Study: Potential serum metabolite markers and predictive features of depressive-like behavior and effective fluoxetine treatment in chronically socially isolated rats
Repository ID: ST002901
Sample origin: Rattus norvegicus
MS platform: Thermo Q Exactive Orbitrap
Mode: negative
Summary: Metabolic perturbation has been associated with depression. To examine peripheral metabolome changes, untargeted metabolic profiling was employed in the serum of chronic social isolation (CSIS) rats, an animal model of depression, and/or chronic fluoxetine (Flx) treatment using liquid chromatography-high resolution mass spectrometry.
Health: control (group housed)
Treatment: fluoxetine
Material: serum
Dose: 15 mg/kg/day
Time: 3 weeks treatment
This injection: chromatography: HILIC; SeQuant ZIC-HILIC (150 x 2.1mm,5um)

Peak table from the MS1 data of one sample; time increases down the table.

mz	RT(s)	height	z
112.995	696	2.3e5	-
384.955	696	2.2e5	-
746.887	696	1.9e5	-
780.881	696	1.5e5	-
248.971	696	1.5e5	-
248.943	696	1.5e5	-
72.989	696	1.3e5	-
698.388	696	1.3e5	-
113.000	696	1.3e5	-
69.212	696	1.0e5	-
112.977	696	1.0e5	-
68.995	696	9.6e4	-
610.910	696	9.6e4	-
753.853	696	9.6e4	-
787.887	696	9.4e4	-
92.008	696	8.7e4	-
80.543	696	8.5e4	-
108.008	696	7.2e4	-
170.945	696	6.2e4	-
127.016	696	4.8e4	-
248.855	696	4.2e4	-
248.950	699	2.5e5	-
564.937	699	2.2e5	-
595.906	699	1.6e5	-
112.979	699	1.6e5	-
180.984	699	1.4e5	-
700.912	699	1.3e5	-
194.989	699	1.2e5	-
646.856	699	8.9e4	-
144.047	699	4.0e4	-
102.057	702	3.2e5	-
496.949	702	3.0e5	-
310.016	702	3.0e5	-
112.955	702	2.6e5	-
154.997	702	9.3e4	-
84.991	706	2.5e5	-
239.065	706	2.1e5	-
113.020	706	1.7e5	-
113.002	706	1.5e5	-
112.975	706	1.0e5	-
442.894	706	1.0e5	-
67.987	706	5.7e4	-
203.018	706	4.2e4	-
112.971	709	6.0e4	-
394.890	712	1.2e5	-
162.050	715	4.7e4	-
189.089	719	3.9e5	-
214.047	719	2.4e5	-
325.063	719	2.1e5	-
167.045	719	1.8e5	-
109.042	719	1.7e5	-
180.060	719	5.6e4	-
230.040	722	3.0e5	-
203.022	722	2.6e5	-
325.125	722	2.4e5	-
101.073	722	2.0e5	-
173.094	722	4.1e4	-
263.038	722	4.0e4	-
161.023	722	3.3e4	-
110.026	722	2.6e4	-
101.025	725	3.9e5	-
387.114	725	1.7e5	-
201.039	725	1.7e5	-
272.086	728	2.1e5	-
243.060	728	8.6e4	-
299.097	728	7.6e4	-
335.008	728	6.3e4	-
261.022	728	4.2e4	-
340.074	728	3.6e4	-
443.972	728	2.5e4	-
284.099	732	4.3e5	-
193.036	732	4.2e5	1
75.009	732	4.1e5	1
240.010	732	4.0e5	-
176.031	732	2.9e5	-
61.988	732	2.7e5	-
104.033	732	2.5e5	-
267.021	732	1.4e5	-
307.997	732	1.2e5	-
133.052	732	1.2e5	-
161.995	732	9.8e4	-
147.031	732	8.6e4	-
216.024	732	8.2e4	-
95.026	732	8.1e4	-
201.089	732	7.3e4	-
262.054	732	5.4e4	-
111.021	732	5.2e4	-
72.993	732	4.9e4	-
280.104	732	3.8e4	-
183.005	732	2.3e4	-
141.020	732	1.8e4	-
139.005	732	1.3e4	-
224.078	732	1.2e4	-
378.241	732	1.2e4	-
165.041	735	4.5e5	1
145.099	735	3.4e5	-
189.014	735	3.1e5	-
86.000	735	2.3e5	-
199.970	735	2.1e5	-
149.046	735	1.9e5	-
133.015	735	1.6e5	-
77.029	735	1.3e5	-
171.042	735	1.2e5	-
203.961	735	9.2e4	-
96.010	735	7.2e4	-
176.021	735	5.6e4	-
75.028	735	5.5e4	-
250.093	735	5.1e4	-
171.078	735	4.9e4	-
159.971	735	4.8e4	-
144.031	735	4.2e4	-
217.083	735	3.0e4	-
89.014	735	2.8e4	-
322.075	735	2.4e4	-
89.043	735	2.1e4	-
102.021	735	2.1e4	-
160.062	735	1.9e4	-
205.036	735	1.9e4	-
166.016	735	1.8e4	-
197.056	735	1.4e4	-
123.010	735	1.3e4	-
150.993	735	8.6e3	-
89.022	738	2.8e5	-
247.094	738	1.7e5	-
66.010	738	8.8e4	-
176.057	738	5.9e4	-
242.115	738	3.8e4	-
163.026	738	2.6e4	-
269.076	738	2.5e4	-
154.948	738	1.9e4	-
94.005	738	1.7e4	-
132.869	742	1.7e5	-
200.018	742	1.3e5	-
73.971	742	1.1e5	-
222.000	742	8.5e4	-
88.041	742	8.3e4	-
219.099	742	7.6e4	-
205.029	742	6.1e4	-
227.011	742	4.5e4	-
172.959	742	4.0e4	-
289.987	742	3.5e4	-
150.999	742	3.4e4	-
251.077	742	3.0e4	-
92.048	742	2.9e4	-
115.005	742	2.8e4	-
164.073	742	1.5e4	-
318.080	742	1.4e4	-
240.947	742	9.9e3	-
103.041	745	4.3e5	-
201.039	745	3.2e5	1
269.088	745	2.7e5	1
128.961	745	1.0e5	-
308.098	745	4.5e4	-
258.916	745	3.5e4	-
247.044	745	3.0e4	-
452.923	745	2.5e4	-
218.964	745	2.2e4	-
98.908	745	1.3e4	-
306.999	745	1.0e4	-
520.910	745	9.2e3	-
139.016	745	9.0e3	-
270.065	745	8.5e3	-
129.977	748	1.0e5	-
384.935	748	3.7e4	-
292.987	748	3.1e4	-
230.065	748	1.5e4	-
394.890	748	1.2e4	-
118.017	748	1.2e4	-
148.981	748	1.1e4	-
180.924	748	8.6e3	-
253.057	748	8.1e3	-
174.003	751	3.3e5	1
86.000	751	2.1e5	-
227.104	751	1.9e5	1
162.078	751	1.2e5	-
307.115	751	9.9e4	1
146.984	751	3.9e4	-
360.974	751	2.3e4	-
295.091	751	1.8e4	-
375.102	751	1.5e4	-
204.049	751	1.4e4	-
428.961	751	1.3e4	-
152.036	751	1.0e4	-
496.949	751	9.2e3	-
233.028	751	8.9e3	-
186.924	751	8.7e3	-
61.988	755	2.8e5	-
214.049	755	7.9e4	1
215.033	755	4.2e4	-
89.034	755	3.9e4	-
300.193	755	2.2e4	-
281.107	755	2.2e4	-
264.109	755	1.6e4	-
373.188	755	1.2e4	-
225.050	758	3.4e5	-
126.937	758	2.5e5	-
141.068	758	1.2e5	-
400.112	758	3.1e4	-
159.078	758	1.4e4	-
115.922	758	9.9e3	-
